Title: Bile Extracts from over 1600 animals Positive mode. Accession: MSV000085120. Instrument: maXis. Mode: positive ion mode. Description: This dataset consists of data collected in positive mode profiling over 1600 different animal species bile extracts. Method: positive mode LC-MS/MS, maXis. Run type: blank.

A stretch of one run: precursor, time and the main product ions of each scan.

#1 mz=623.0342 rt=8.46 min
#mz  Rel. Int.
540.005  100.00
623.034  82.48
477.986  41.66
455.987  28.75
393.970  27.40
475.990  26.86
558.010  24.19
413.971  21.86
415.971  18.13
541.008  15.94
331.954  15.29
291.939  12.10
478.986  11.92
311.949  11.63
287.943  9.44
267.945  9.15
349.962  9.05
226.953  8.08
373.956  8.04
351.953  7.97
289.944  7.79
354.944  6.53
391.967  6.50
539.883  6.39
457.939  6.25
333.952  6.07
520.004  5.82
371.979  5.75

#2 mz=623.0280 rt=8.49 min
#mz  Rel. Int.
540.007  100.00
623.030  98.58
477.987  43.62
393.966  35.28
455.984  30.83
558.014  30.30
475.994  23.11
415.982  17.55
351.954  14.84
541.009  14.23
331.955  13.74
413.980  13.74
226.952  8.64
395.972  8.52
413.950  8.49
457.965  8.45
352.947  8.14
290.937  7.73
559.006  7.08
349.972  6.78
309.950  6.17
329.958  5.94
289.946  5.90
206.972  5.82
391.973  5.82
413.909  5.63
185.949  5.33
414.961  5.14

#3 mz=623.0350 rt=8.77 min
#mz  Rel. Int.
540.004  100.00
623.032  79.63
477.994  44.28
475.995  27.15
413.974  26.07
558.016  25.30
393.971  23.65
415.973  23.09
455.970  18.30
541.014  14.91
455.995  14.40
125.992  13.94
457.976  13.32
351.967  12.60
226.956  11.78
289.943  11.67
287.951  10.28
331.964  9.10
391.963  9.00
374.963  8.69
200.949  8.59
292.929  8.59
349.963  8.28
216.900  8.02
371.968  7.25
352.933  7.15
290.914  6.94
158.959  6.89

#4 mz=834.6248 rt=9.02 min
#mz  Rel. Int.
184.074  100.00
226.952  37.84
146.978  17.77
158.962  14.90
362.917  12.55
200.952  10.97
650.539  9.32
777.583  9.17
356.046  8.89
430.917  8.75
239.092  8.17
134.994  8.10
654.607  7.89
185.076  7.74
216.935  7.03
649.485  6.09
199.976  6.02
779.624  5.95
636.815  5.88
776.592  5.81
526.942  5.73
294.939  5.66
439.290  5.59
774.579  5.30
601.598  5.16
228.950  5.09
270.973  5.02
352.890  5.02

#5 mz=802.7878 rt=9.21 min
#mz  Rel. Int.
226.951  100.00
158.963  22.38
200.948  18.37
362.931  14.10
184.069  12.13
294.942  11.92
270.976  10.17
227.960  7.36
218.921  7.15
324.898  6.59
336.916  6.52
392.871  6.24
135.001  5.68
244.955  5.61
492.985  5.61
375.237  5.54
312.027  5.47
198.867  5.33
460.875  5.19
264.271  5.05
406.933  5.05
124.996  4.84
430.903  4.77
531.451  4.77

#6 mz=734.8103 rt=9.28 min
#mz  Rel. Int.
226.951  100.00
158.963  24.27
200.954  17.58
216.916  11.69
184.065  10.75
394.873  8.26
135.003  7.38
336.917  7.38
362.923  7.38
268.956  6.51
270.965  6.32
206.895  5.57
392.872  5.50
353.918  5.38
430.905  5.19
294.940  5.13
461.320  4.94
256.955  4.82
266.820  4.75
107.960  4.69
324.896  4.69
396.886  4.57
192.950  4.25

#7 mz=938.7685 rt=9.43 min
#mz  Rel. Int.
226.951  100.00
362.912  21.52
158.967  18.23
200.951  18.01
430.913  12.37
530.858  9.52
270.987  9.44
294.941  9.44
270.906  8.49
394.887  8.49
216.921  7.46
336.922  7.32
463.860  7.32
321.980  6.37
472.885  5.71
134.984  5.27
363.915  5.12
219.932  4.90
255.988  4.90
336.881  4.90
464.887  4.90

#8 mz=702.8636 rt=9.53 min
#mz  Rel. Int.
226.951  100.00
158.965  36.16
645.358  12.68
294.931  8.94
646.347  5.84
430.918  5.19
335.227  4.79
362.926  3.95
158.935  3.82
176.063  3.54
159.964  3.30
298.029  3.22
136.020  3.10
228.949  3.06
308.881  2.98
184.885  2.90
132.983  2.86
299.016  2.86
337.229  2.82
362.890  2.82
301.893  2.74
439.171  2.74
216.871  2.70

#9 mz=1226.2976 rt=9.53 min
#mz  Rel. Int.
1226.312  100.00
226.955  51.17
371.098  12.85
372.102  9.45
336.918  9.20
624.801  9.20
431.045  9.12
429.081  8.70
420.907  8.62
448.126  7.38
200.951  7.21
158.957  6.96
432.084  6.96
357.062  6.88
359.032  6.88
362.921  6.88
747.892  6.71
362.014  6.47
296.018  6.38
241.095  6.22
356.072  6.22
702.843  6.22
442.904  6.14
556.853  6.05
373.088  5.97
1026.867  5.97
810.571  5.80
270.960  5.64

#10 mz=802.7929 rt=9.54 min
#mz  Rel. Int.
226.950  100.00
158.964  24.78
200.953  13.83
216.918  13.70
430.909  12.46
336.922  10.94
244.982  9.70
135.000  8.95
270.972  8.95
362.905  8.40
362.932  7.02
184.068  6.68
394.871  6.26
268.945  5.78
326.901  5.71
392.881  5.71
324.903  5.64
342.909  5.58
294.937  5.37
370.891  5.09
722.857  5.02
731.646  4.96
146.995  4.89
324.035  4.68
363.922  4.68

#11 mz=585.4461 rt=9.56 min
#mz  Rel. Int.
585.446  100.00
216.919  12.13
107.970  9.80
226.947  9.32
529.328  8.91
176.070  8.50
530.385  8.50
243.936  8.43
135.000  8.29
252.875  6.85
216.886  6.79
175.946  6.10
255.224  5.96
184.887  5.83
253.869  5.35
177.041  5.28
176.032  4.87

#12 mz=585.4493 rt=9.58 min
#mz  Rel. Int.
585.450  100.00
158.964  21.00
226.960  15.36
529.394  12.51
200.946  9.41
530.384  8.37
216.922  7.76
107.967  7.65
243.930  6.36
243.951  5.94
176.063  5.69
175.035  5.27
333.153  5.27
312.829  4.71
176.036  4.34
242.845  3.52

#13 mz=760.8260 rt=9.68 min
#mz  Rel. Int.
226.951  100.00
216.921  41.97
184.072  41.85
200.946  16.71
352.897  16.06
134.998  14.14
158.959  12.92
362.922  11.12
218.925  10.67
294.928  10.54
354.893  6.81
270.977  6.75
185.072  6.49
255.970  6.11
218.902  5.65
420.880  5.53
420.844  5.21
353.940  5.01
673.527  4.95
254.135  4.43
250.886  4.37
292.946  4.31
295.896  4.31

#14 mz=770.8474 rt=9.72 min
#mz  Rel. Int.
226.950  100.00
158.962  24.37
294.937  13.83
362.910  8.56
430.912  6.95
216.908  5.37
227.956  4.23
184.072  4.10
226.880  3.99
200.952  3.73
218.912  3.05
195.007  2.75
352.924  2.65
298.022  2.55
270.980  2.45
430.878  2.42
385.225  2.35
164.012  2.28
260.868  2.28
169.009  2.25
192.927  2.25
382.957  2.25

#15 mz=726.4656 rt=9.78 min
#mz  Rel. Int.
685.434  100.00
686.439  42.77
687.442  10.54

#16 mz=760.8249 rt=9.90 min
#mz  Rel. Int.
226.952  100.00
216.922  57.62
158.964  31.69
184.070  18.48
218.922  12.93
362.918  10.31
200.952  9.17
135.000  7.84
352.898  7.50
226.912  6.76
294.924  6.09
354.886  5.96
285.011  5.16
559.509  4.82
715.470  4.82
101.058  4.62
176.069  4.49

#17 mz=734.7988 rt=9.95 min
#mz  Rel. Int.
226.950  100.00
158.961  32.47
200.949  16.24
270.978  13.34
362.928  11.01
430.914  10.95
294.947  9.44
216.916  9.25
324.893  9.00
135.001  8.50
134.005  6.99
268.936  6.42
176.037  6.04
132.979  5.91
256.914  5.54
158.917  5.04
147.115  4.66
311.018  4.47
349.197  4.47
184.069  4.41
224.978  4.34
310.959  4.34
342.914  4.34
294.894  4.28
244.185  4.22
271.953  4.22

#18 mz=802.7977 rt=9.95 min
#mz  Rel. Int.
226.951  100.00
158.964  21.26
270.977  20.70
200.948  13.78
226.915  13.53
294.940  12.05
135.007  10.38
392.877  8.44
362.923  8.39
404.893  6.82
216.922  6.41
134.988  4.88
430.904  4.53
256.956  4.43
141.088  4.07
420.812  3.92
174.959  3.81
460.865  3.81
430.774  3.61
176.066  3.56
255.991  3.51

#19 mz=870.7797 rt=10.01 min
#mz  Rel. Int.
226.949  100.00
362.921  27.44
158.966  16.44
430.911  12.10
200.955  10.14
294.930  9.53
270.985  8.52
270.951  7.36
268.963  6.60
394.879  6.35
464.884  6.00
598.809  5.14
447.912  4.84
298.029  4.44
352.899  4.19
276.913  4.14
362.863  4.14
404.913  4.14
394.123  3.88
227.954  3.73
316.899  3.68
146.986  3.63
528.844  3.48
330.279  3.43
424.018  3.38

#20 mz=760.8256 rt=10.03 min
#mz  Rel. Int.
226.950  100.00
216.921  48.75
200.950  28.25
184.071  23.94
218.918  14.61
352.896  13.99
158.968  12.89
420.902  12.55
294.930  10.97
284.906  10.36
270.976  9.94
286.907  7.61
156.991  6.93
354.900  5.08
135.002  4.87
420.857  4.87
286.033  4.80

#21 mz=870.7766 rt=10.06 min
#mz  Rel. Int.
226.953  100.00
200.951  20.81
158.961  10.44
270.985  9.04
216.918  8.54
498.906  7.89
430.919  7.64
158.944  7.19
294.937  6.89
362.929  6.09
135.007  5.99
256.955  5.59
362.895  4.69
396.918  4.34
464.894  4.04
130.969  3.89
270.005  3.79
326.968  3.64
262.925  3.59
666.903  3.59
194.239  3.55
430.870  3.55
354.913  3.45
324.880  3.39
336.933  3.34
394.857  3.34

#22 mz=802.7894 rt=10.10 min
#mz  Rel. Int.
226.950  100.00
158.960  23.12
200.947  21.06
294.938  10.96
270.974  9.84
134.997  9.34
362.935  8.96
460.857  8.58
269.968  7.77
324.877  6.89
404.898  5.76
530.867  5.76
464.905  5.51
244.978  5.26
227.952  4.89
406.960  4.89
323.108  4.45
422.900  4.39
336.932  4.32
430.902  4.32
252.878  4.26
352.883  4.20

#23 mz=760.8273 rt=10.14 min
#mz  Rel. Int.
226.953  100.00
216.922  34.77
158.965  26.61
352.886  15.78
218.922  15.49
200.944  14.31
184.065  13.12
135.000  12.23
217.916  10.08
227.955  9.19
270.981  8.97
219.096  8.37
354.897  7.93
284.986  7.04
336.932  6.82
559.515  6.52
337.953  5.78
218.880  5.71
176.977  5.49
488.845  5.49
294.969  5.41
404.967  5.34
418.260  5.34
216.806  5.19
430.922  5.19
624.981  5.19
420.885  5.11
156.983  5.04

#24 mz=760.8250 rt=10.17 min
#mz  Rel. Int.
226.951  100.00
216.924  44.12
184.074  25.42
158.966  23.44
218.918  14.88
352.897  12.39
200.954  12.01
284.908  11.82
294.925  11.30
270.975  10.47
352.870  8.17
200.902  5.81
134.982  5.43
295.131  5.17
354.876  5.11
244.766  4.79
420.885  4.79
430.883  4.41
504.887  4.41
298.030  4.34
363.865  4.34
288.169  4.28
353.909  4.28
380.877  4.28

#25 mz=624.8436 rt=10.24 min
#mz  Rel. Int.
622.030  100.00
226.953  42.77
216.920  35.52
623.016  27.37
158.963  24.30
540.008  23.44
218.915  13.21
135.000  12.68
475.967  8.76
269.931  8.17
158.929  7.77
455.990  7.50
149.026  7.24
621.910  7.17
540.992  6.90
393.960  6.64
340.327  5.98
282.972  5.84
413.979  5.71
559.534  5.71
622.789  5.64
340.306  5.58
156.987  5.44
357.241  5.44
558.018  5.25
311.300  5.18
200.947  5.11
411.989  4.98

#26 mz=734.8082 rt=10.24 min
#mz  Rel. Int.
226.951  100.00
158.964  28.64
270.983  10.24
200.950  9.70
362.906  9.62
256.963  6.81
294.940  6.46
216.927  4.50
362.936  4.32
294.921  4.14
364.929  3.92
175.016  3.87
392.859  3.38
465.005  3.38
218.925  3.03
325.205  3.03

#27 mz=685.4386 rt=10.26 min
#mz  Rel. Int.
685.433  100.00
226.953  38.84
158.965  11.21
343.234  5.69
218.921  5.63
158.941  5.58
280.892  5.42
135.001  5.32
216.916  4.74
244.980  4.74
422.868  4.74
270.982  4.68
411.131  4.53
176.053  4.26
345.023  4.26
243.943  4.05
140.976  3.79

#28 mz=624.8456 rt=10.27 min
#mz  Rel. Int.
622.031  100.00
226.952  47.66
216.920  43.95
158.966  27.32
540.013  23.19
623.034  21.00
477.991  13.57
621.915  12.60
558.012  8.58
135.000  8.03
353.961  7.00
218.914  6.27
236.918  6.02
294.947  5.84
340.354  5.66
350.989  5.29
312.281  5.17
216.978  4.99
622.128  4.99
340.335  4.87
220.887  4.63
341.060  4.57
200.956  4.50
207.918  4.20

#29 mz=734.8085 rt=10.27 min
#mz  Rel. Int.
226.951  100.00
158.964  36.25
200.946  13.46
270.970  12.31
134.998  10.06
362.929  9.13
294.941  8.90
324.897  8.79
392.876  7.23
216.916  5.90
460.908  5.84
502.906  4.57
692.506  4.51
227.944  4.34
256.874  4.16
120.952  4.10
256.910  3.99
298.926  3.99
352.921  3.99
696.980  3.99
465.859  3.93
406.943  3.87

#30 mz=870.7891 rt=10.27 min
#mz  Rel. Int.
226.953  100.00
294.948  22.18
362.932  19.09
430.917  16.80
158.965  14.07
270.990  10.05
227.953  9.77
216.918  9.69
362.900  9.69
200.947  8.54
270.966  8.40
464.910  8.04
256.965  6.89
464.996  6.82
431.931  6.75
336.934  6.60
422.900  5.60
362.829  5.24
226.898  5.17
388.877  5.10
298.165  4.88
